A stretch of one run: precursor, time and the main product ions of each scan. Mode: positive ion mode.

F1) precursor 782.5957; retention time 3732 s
184.0005:3
283.0891:5
413.1112:5
419.3050:4
493.7000:3
599.5183:10
660.0836:3
723.6642:100
724.3772:2
764.6184:6

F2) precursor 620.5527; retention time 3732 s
95.0844:21
97.0999:15
109.0993:10
123.1147:11
135.1150:10
339.2848:15
341.2964:13
526.0964:31
527.0996:100
528.1076:13

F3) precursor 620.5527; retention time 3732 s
321.3565:10
337.3758:11
341.1810:22
353.3036:14
433.2838:13
511.7787:12
529.6893:21
547.6325:10
565.5786:8
603.6428:100

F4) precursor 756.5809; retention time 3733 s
95.0844:14
184.0706:31
294.3116:10
337.2692:26
339.2847:12
364.2566:10
365.3003:100
367.3157:42
392.2873:21
393.3312:66

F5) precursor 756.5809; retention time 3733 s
184.2003:16
367.2327:37
611.8378:24
616.5087:27
633.7927:100
667.8654:28
696.5978:14
697.6676:86
710.8639:39
741.3824:28

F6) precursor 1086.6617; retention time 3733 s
387.8912:20
566.6876:12
788.8192:17
796.7476:24
1001.2269:25
1013.8833:51
1051.2214:28
1056.9976:15
1068.7579:37
1069.7477:100

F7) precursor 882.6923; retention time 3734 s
184.0821:15
488.2314:7
492.4733:19
504.4848:12
699.5680:14
741.9767:7
789.0808:7
800.6010:7
823.5800:100
843.7185:8

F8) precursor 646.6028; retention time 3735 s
264.2492:16
287.2462:12
322.3587:10
382.3979:8
384.4507:14
537.3796:12
610.6628:10
627.3002:13
628.6926:100
629.8109:24

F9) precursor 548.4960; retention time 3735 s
107.0477:100
136.9044:3
149.0576:63
163.1088:11
167.0682:9
192.8246:4
277.8618:4
280.1790:3
310.8065:3
385.0886:3

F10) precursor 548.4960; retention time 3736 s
419.3848:5
475.3364:100
476.0282:5
530.8409:8
531.5140:24
532.4380:1

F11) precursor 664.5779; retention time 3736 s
309.2898:9
311.2551:23
529.3222:2
551.3936:3
552.4062:12
607.5255:25
608.4930:100
609.4297:6
646.5883:12
647.6039:3

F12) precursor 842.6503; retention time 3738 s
184.1207:100
406.3497:10
464.4060:23
503.2745:12
657.8951:10
719.3506:15
783.6611:45
787.3529:27
814.1836:27
824.7910:15

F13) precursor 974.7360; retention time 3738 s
392.2378:8
520.5054:5
546.5822:16
628.2088:7
630.6691:5
632.7932:32
851.4261:5
914.5970:12
915.3676:5
956.7969:100

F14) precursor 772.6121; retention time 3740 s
184.0642:100
185.0508:3
480.4113:2
504.5346:4
508.5109:2
567.5494:2
631.5416:3
712.7068:9
713.6458:47
714.4957:2

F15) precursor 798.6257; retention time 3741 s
184.0519:31
184.8408:2
412.8520:4
591.4565:3
593.5589:4
604.7325:3
615.6219:3
617.8459:4
738.6571:15
739.5779:100

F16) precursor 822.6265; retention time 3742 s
183.9672:15
617.5862:2
639.8777:2
642.7284:26
644.6608:2
660.7802:11
681.7876:2
763.6772:100
764.5494:3
779.6266:3

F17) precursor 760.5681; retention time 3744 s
183.9964:100
187.1908:3
409.2352:5
478.4691:4
504.2510:5
535.3174:3
590.5048:4
636.7044:5
663.6742:4
742.1199:5

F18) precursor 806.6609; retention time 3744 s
93.0685:10
95.0843:10
146.9797:10
184.0705:98
264.2648:100
278.2804:87
282.2750:12
322.3427:16
387.2841:75
420.3175:20

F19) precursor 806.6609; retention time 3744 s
264.2597:29
278.2852:22
387.3491:19
420.2804:50
626.6490:100
628.7269:24
644.6358:43
747.5233:48
763.5762:35
788.6594:24

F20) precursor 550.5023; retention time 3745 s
341.4200:3
371.3312:2
387.6926:1
494.3505:4
495.4105:100
532.5936:4
541.1797:2

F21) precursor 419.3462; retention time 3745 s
107.0609:57
148.9882:63
149.8864:2
166.9807:100
265.1884:1
321.3503:3
322.3123:24
355.3588:2
363.2730:6
374.9481:1

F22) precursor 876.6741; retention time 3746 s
184.0482:100
564.5013:5
583.5189:5
590.3083:7
694.7031:18
717.1107:5
735.6720:11
817.5400:16
837.4547:9
858.6848:5

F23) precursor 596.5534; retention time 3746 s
95.0844:4
109.0995:2
151.8864:2
266.2809:17
284.2907:32
294.3113:3
302.3010:6
312.3216:22
560.5647:5
578.5789:100

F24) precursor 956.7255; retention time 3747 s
97.0273:1
252.2654:15
264.2650:100
265.2688:4
282.2753:15
368.3837:3
602.6143:2
614.6147:3
616.6306:7
632.6255:6

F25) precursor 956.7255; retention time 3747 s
264.2552:52
282.2587:2
368.4080:3
602.7003:8
614.6737:98
615.3248:4
616.7014:19
632.6906:100
633.4128:2
794.7421:10

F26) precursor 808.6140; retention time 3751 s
95.0844:8
121.0995:9
146.9796:30
184.0707:99
294.3111:12
363.2848:11
392.2866:22
417.3307:100
419.3458:11
625.5034:14

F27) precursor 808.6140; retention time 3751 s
184.0217:15
264.2614:10
392.2803:55
417.3556:40
449.4168:11
600.5704:12
625.7220:17
628.7361:100
646.6703:47
749.4697:79

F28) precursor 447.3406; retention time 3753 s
119.0498:3
140.1381:3
149.0213:100
158.1414:3
167.0306:4
271.2800:3
296.7878:3
345.9134:3
349.3604:16
373.4185:3

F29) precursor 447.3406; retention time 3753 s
180.9479:29
195.0428:23
349.3820:100
429.3958:69
431.1735:27
438.0169:34

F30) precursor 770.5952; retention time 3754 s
124.9981:1
146.9798:14
184.0707:100
185.0743:2
379.3158:1
393.3307:2
565.5475:25
587.5287:9
711.5197:71
770.5931:23

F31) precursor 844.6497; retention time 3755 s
183.9948:71
185.0284:7
186.0283:7
464.3921:7
576.3427:5
628.6943:4
659.7750:6
661.7200:6
785.6110:100
826.6908:5

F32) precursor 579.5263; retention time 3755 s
95.0843:53
97.0999:33
109.0996:38
111.1156:14
123.1152:19
266.2801:34
284.2906:70
312.3215:100
313.3248:21
560.5674:23

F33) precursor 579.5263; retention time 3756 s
267.1359:18
297.2148:41
436.3817:77
523.3225:29
530.8920:31
535.4005:68
536.4820:38
549.3506:100
550.3048:20
561.6412:54

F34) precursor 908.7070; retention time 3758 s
490.4764:20
603.8637:11
604.8004:11
626.3502:23
725.5088:46
848.6306:35
849.6848:100
850.6080:19
890.8386:26
899.2211:12

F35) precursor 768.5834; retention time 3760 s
183.9550:10
484.4206:7
504.2263:11
585.4846:6
670.6761:7
709.6862:100
722.3933:8
762.2480:9

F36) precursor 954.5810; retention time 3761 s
612.6719:47
614.8300:37
630.7333:42
770.6354:59
796.7743:56
872.8051:50
894.5940:52
895.6936:62
936.2335:57
936.9049:100

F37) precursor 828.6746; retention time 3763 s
184.0052:100
184.9985:21
186.0941:5
643.6915:4
685.8340:3
687.6602:41
705.5001:3
769.5382:9
785.6212:10
810.7672:7

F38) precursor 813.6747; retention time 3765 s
184.0173:100
185.0517:1
208.0113:2
606.6934:2
633.7051:2
651.7391:1
726.6836:1
753.6672:1
754.6224:13
795.7260:21

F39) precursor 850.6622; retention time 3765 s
184.0270:100
423.4312:1
564.4843:1
667.7346:2
708.5968:1
709.7325:84
790.6597:3
791.6660:11
807.6432:2
832.7352:1

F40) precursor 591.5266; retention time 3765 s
95.0844:80
97.1000:40
109.0998:58
111.1154:18
121.0995:25
123.1153:30
135.1150:28
149.1304:14
252.2651:17
591.5255:100

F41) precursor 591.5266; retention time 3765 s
239.2151:12
252.2565:100
253.2002:42
265.2375:29
279.2373:42
308.1673:11
309.1580:45
356.3791:13
561.5987:12
573.5693:25

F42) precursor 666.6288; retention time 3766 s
298.2100:6
300.3221:16
327.1904:6
356.3825:7
542.4526:5
610.4360:5
612.9233:4
630.7646:9
648.6331:100
649.5377:4

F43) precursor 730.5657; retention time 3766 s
95.0844:3
121.0997:3
135.1150:3
184.0707:19
265.2491:3
294.3117:7
339.2847:100
364.2563:4
367.3157:28
392.2872:16

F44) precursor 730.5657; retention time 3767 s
192.0809:21
364.2408:18
606.8134:19
607.7102:17
658.8491:24
672.1296:17
675.3353:100
711.9161:49
719.1927:17
721.5090:56

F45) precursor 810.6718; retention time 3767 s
184.0706:10
252.2651:20
264.2648:100
282.2751:9
366.3680:2
384.3784:3
618.6094:3
630.6091:14
632.6247:6
648.6187:3

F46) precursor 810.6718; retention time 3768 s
264.2499:3
384.4205:2
618.6932:6
630.6713:100
631.3214:3
632.6958:11
648.6807:46
792.8530:1

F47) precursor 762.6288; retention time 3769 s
183.9795:100
322.1965:8
323.3018:5
616.6403:5
617.8411:21
638.7897:8
639.8009:14
664.6299:7
727.5862:7
744.7305:5

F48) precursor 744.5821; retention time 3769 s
184.1608:24
446.4695:3
461.5111:10
480.4789:4
492.3951:7
504.3850:4
683.5902:10
684.6604:100
687.7250:6
726.6068:9

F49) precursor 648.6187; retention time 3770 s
95.0844:6
121.0997:4
252.2653:26
264.2651:100
265.2683:15
266.2714:5
280.2600:7
282.2754:23
300.2859:5
630.6093:5

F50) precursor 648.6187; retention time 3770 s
247.2076:1
264.2390:5
265.3027:1
280.2212:1
282.2565:4
384.4378:6
426.4295:4
618.6924:17
630.6320:100
631.3555:3

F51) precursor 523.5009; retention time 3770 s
225.1810:79
239.2671:40
263.0928:37
267.2704:100
345.2283:56
369.3889:42
371.3757:35
407.3623:34
503.1534:31
510.0059:66

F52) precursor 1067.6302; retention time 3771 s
331.0975:4
390.0294:25
391.0259:4
648.6143:4
754.3989:4
787.3174:22
843.3818:79
899.4432:100
955.5060:94
1011.5712:19

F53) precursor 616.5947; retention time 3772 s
95.0844:2
109.0999:1
121.0997:1
238.2497:4
250.2498:35
252.2653:16
264.2651:100
268.2600:7
282.2754:20
598.5837:2

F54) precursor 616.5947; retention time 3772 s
250.2030:18
264.2365:50
268.2989:2
282.2986:5
352.3712:2
394.3520:2
586.6130:14
598.5924:100
599.2929:5
616.5875:19

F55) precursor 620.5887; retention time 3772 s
121.0995:2
236.2339:5
252.2652:28
264.2649:100
282.2751:18
356.3473:2
526.0981:3
543.1042:2
544.1074:9
602.5777:5

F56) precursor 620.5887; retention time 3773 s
252.2581:2
264.2444:6
282.2294:5
356.3424:6
398.4267:1
590.6072:26
602.6210:100
603.5548:2

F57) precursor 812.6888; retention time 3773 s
183.9926:15
620.7027:5
630.6315:15
631.6495:32
632.7383:100
634.7960:8
648.6843:4
649.7009:11
650.6561:42
753.5167:34

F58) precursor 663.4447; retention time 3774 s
265.2196:7
266.1775:5
321.3560:3
322.2471:2
351.3943:3
495.3669:2
551.3241:10
588.6646:4
607.3817:100
645.7124:3

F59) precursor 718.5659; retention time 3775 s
184.0465:100
247.2457:7
321.3270:12
449.0248:6
480.3416:4
661.6077:6
685.8038:3
699.9161:6
700.6031:6
701.2162:3

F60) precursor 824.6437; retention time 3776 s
183.9809:100
185.0282:1
538.4487:1
683.6136:22
764.6486:4
765.6105:16

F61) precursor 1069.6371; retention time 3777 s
184.0693:8
788.3261:8
789.3303:11
844.3824:42
845.3882:66
900.4479:32
901.4510:100
956.5078:27
957.5128:99
1013.5700:21

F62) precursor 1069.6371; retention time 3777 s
956.6306:5
957.5944:16
1012.8069:18
1013.6356:100
1014.4246:4

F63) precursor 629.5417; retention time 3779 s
95.0843:33
109.0997:21
121.0995:19
264.2646:20
271.2383:19
289.2486:23
295.2379:15
313.2482:40
341.3006:17
629.5407:100

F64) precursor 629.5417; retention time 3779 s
271.1335:37
289.2181:17
295.2011:19
313.1992:74
341.2629:100
345.2353:53
387.3024:20
389.2912:15
537.4996:21
611.5029:78

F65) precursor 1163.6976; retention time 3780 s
470.6561:71
526.6044:59
563.3853:80
626.4564:100
659.5687:74
854.6700:97
961.7727:84
978.6216:63
1133.7843:60
1146.7581:64

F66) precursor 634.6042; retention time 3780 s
265.3337:27
266.2757:31
267.2796:11
294.2806:10
368.3636:15
397.4168:10
560.6890:14
615.6954:9
616.6323:87
617.5084:100

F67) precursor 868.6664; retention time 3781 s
184.0237:100
454.5137:13
504.3862:17
684.6962:10
789.8621:17
809.5494:15
810.7784:20
825.6575:14
833.7427:20
835.9966:14

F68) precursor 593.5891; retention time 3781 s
282.2747:1
309.3224:24
310.3061:100
327.3324:32
338.3374:2
593.5906:1

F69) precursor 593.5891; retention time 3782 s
236.2923:4
309.3006:100
310.3653:34
311.3631:6
327.3154:38
382.0695:3
508.5591:4
521.9100:5
575.7039:20
576.7499:3

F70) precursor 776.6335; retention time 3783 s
183.9786:100
184.9773:30
186.0597:12
385.3275:1
392.3116:2
512.5203:1
591.5920:5
593.6967:1
652.6692:2
733.6377:1

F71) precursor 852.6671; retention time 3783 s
104.1058:1
124.9983:3
184.0708:100
185.0744:16
186.0751:6
852.6698:16

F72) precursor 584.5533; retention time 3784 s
260.2474:48
329.1960:49
461.3482:54
541.5204:47
550.5812:76
553.8124:81
566.5529:62
567.8722:86
577.2795:100
581.1160:64

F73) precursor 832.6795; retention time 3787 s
184.0398:54
446.3336:12
448.3954:100
472.5052:21
745.6440:18
773.6608:27
789.6942:53
797.9989:16
814.7731:39
823.7550:14

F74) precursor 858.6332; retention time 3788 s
184.0166:55
474.5051:70
630.1896:24
675.8026:39
735.5983:67
787.2332:50
799.7070:100
800.8811:26
822.5234:69
840.1797:37

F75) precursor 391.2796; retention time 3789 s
113.0989:17
123.1432:2
148.9705:45
167.0813:4
261.1223:12
279.2301:52
293.3102:6
294.2925:100
373.2944:5
374.3167:2

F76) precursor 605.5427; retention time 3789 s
95.0843:41
97.1000:22
109.0998:32
121.0995:18
123.1152:16
135.1149:17
265.2489:14
289.2485:21
513.4951:31
605.5408:100

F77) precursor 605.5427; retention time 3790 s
247.2315:25
265.2950:100
267.3218:27
289.2067:26
321.2516:13
341.3270:15
363.3787:36
365.3241:82
513.6200:98
587.5806:45

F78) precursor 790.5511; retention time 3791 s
184.0656:90
185.0058:40
186.0458:31
322.3121:100
508.3487:34
658.7711:40
666.7474:64
667.9144:46
731.6008:56
758.1460:37

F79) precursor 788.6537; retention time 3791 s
184.0796:44
550.6323:2
664.6792:10
675.5901:2
676.3806:2
729.7046:8
731.3633:13
732.3864:100
733.4270:23
770.8479:3

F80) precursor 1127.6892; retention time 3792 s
749.5834:39
865.7821:41
889.6046:41
900.6238:40
1066.4690:74
1068.7003:44
1069.3766:40
1070.0149:100
1109.0413:76
1109.9319:97

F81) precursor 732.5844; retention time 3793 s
184.0582:36
591.8558:4
601.6693:5
602.6890:5
674.8550:16
676.2317:100
677.2413:33
705.3447:5
713.8754:9
714.6501:6

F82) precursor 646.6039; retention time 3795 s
95.0844:2
121.0997:2
250.2496:28
252.2653:2
262.2493:100
264.2649:6
280.2598:18
384.3787:2
628.5939:5
646.6017:3

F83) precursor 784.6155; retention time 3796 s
184.0711:10
364.2943:5
367.2679:5
390.3395:25
395.3783:6
418.4283:6
446.3635:12
724.4885:4
725.5876:100
766.4789:11

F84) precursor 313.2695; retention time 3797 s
95.0843:20
97.1000:6
103.0741:4
109.0998:13
111.1154:1
123.1153:7
137.1305:2
239.2333:5
257.2438:17
313.2693:100

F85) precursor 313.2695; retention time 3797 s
84.9050:3
109.0254:11
123.1207:13
125.0671:7
137.1719:9
151.1196:4
221.2082:10
239.2459:100
257.1756:75
295.2778:9

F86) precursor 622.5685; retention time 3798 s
95.0844:17
121.0995:15
135.1149:10
250.2488:11
256.2581:13
264.2646:34
282.2748:85
340.3521:57
586.5831:13
604.5931:100

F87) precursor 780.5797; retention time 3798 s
120.9645:60
145.9958:12
164.0061:100
184.0707:15
279.2643:14
307.2953:26
469.2625:21
617.5776:27
639.5599:25
737.5346:81

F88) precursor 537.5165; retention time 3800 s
95.0843:69
97.1000:42
99.1155:18
109.0999:56
123.1153:25
239.2334:48
257.2433:20
282.2753:15
297.2748:41
537.5172:100

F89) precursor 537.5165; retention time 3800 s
127.0744:12
141.0893:11
155.1320:22
169.1413:12
225.2741:33
239.2185:12
263.3194:27
281.1925:100
297.2452:25
519.9810:9

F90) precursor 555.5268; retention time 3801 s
143.1873:11
231.1447:21
271.1685:29
311.3508:20
315.1146:28
331.2478:31
453.4350:36
497.4116:10
499.2036:100
537.6073:37

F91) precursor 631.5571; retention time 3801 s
95.0843:11
121.0995:13
133.0993:9
203.1764:32
217.1920:26
297.2536:26
315.2638:100
333.2740:10
389.2998:25
631.5505:42

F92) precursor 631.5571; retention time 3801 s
203.1410:6
217.1525:8
297.2510:14
299.2774:4
315.2553:51
371.2910:5
389.3130:38
391.3371:100
539.5943:10
613.6230:69

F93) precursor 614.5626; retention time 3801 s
95.0846:5
97.1000:4
105.0685:3
109.0997:3
121.0993:3
133.0841:8
153.0449:3
264.2649:100
292.2971:5
315.2616:5

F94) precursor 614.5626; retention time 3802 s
264.2337:100
281.3145:4
282.2484:5
292.3663:8
297.2520:5
368.3907:10
415.3304:4
579.5433:4
596.5990:8
597.5936:7

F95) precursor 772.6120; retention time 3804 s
184.0536:100
326.3644:3
466.2196:5
504.5165:5
532.6783:4
563.5132:4
690.7390:10
712.6318:24
713.6724:75
753.7874:13

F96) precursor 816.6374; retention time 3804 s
184.1013:100
185.0754:12
186.1884:5
376.4659:6
497.3258:2
525.3583:3
534.5156:2
552.5106:3
758.5497:18
799.8508:10

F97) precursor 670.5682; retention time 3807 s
268.2755:9
293.1630:8
309.2910:2
311.1960:6
341.3199:12
385.2620:44
561.5665:4
611.6682:3
652.6602:23
653.6016:100

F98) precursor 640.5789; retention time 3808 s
95.0843:33
97.1000:16
109.0998:17
264.2646:29
266.2800:24
283.2592:25
284.2899:31
395.0907:41
622.6047:100
640.5857:15

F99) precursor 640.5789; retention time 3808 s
264.2675:7
313.2621:40
339.3681:6
341.2991:6
387.3221:33
388.3756:47
604.7862:5
605.6152:49
622.6830:100
623.6050:52

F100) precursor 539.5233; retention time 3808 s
141.1432:8
142.1779:10
170.1089:8
179.2083:20
254.3107:9
283.3029:16
329.7025:11
511.4564:45
521.4169:23
539.5307:100

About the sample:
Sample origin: Homo sapiens
Mass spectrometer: LTQ Orbitrap Velos
Study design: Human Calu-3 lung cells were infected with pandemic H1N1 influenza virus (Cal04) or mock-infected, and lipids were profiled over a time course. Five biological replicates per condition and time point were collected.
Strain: Calu-3
Time: 7 h
Material: cultured lung cells, lipid extract
Method: lipidomics LC-MS/MS, positive mode, C18 column, LTQ Orbitrap Velos
Extract: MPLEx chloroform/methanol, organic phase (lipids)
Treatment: pandemic H1N1 influenza virus (Cal04)
Dataset: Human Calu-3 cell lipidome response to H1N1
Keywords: omics, lipidomics, H7N9
Repository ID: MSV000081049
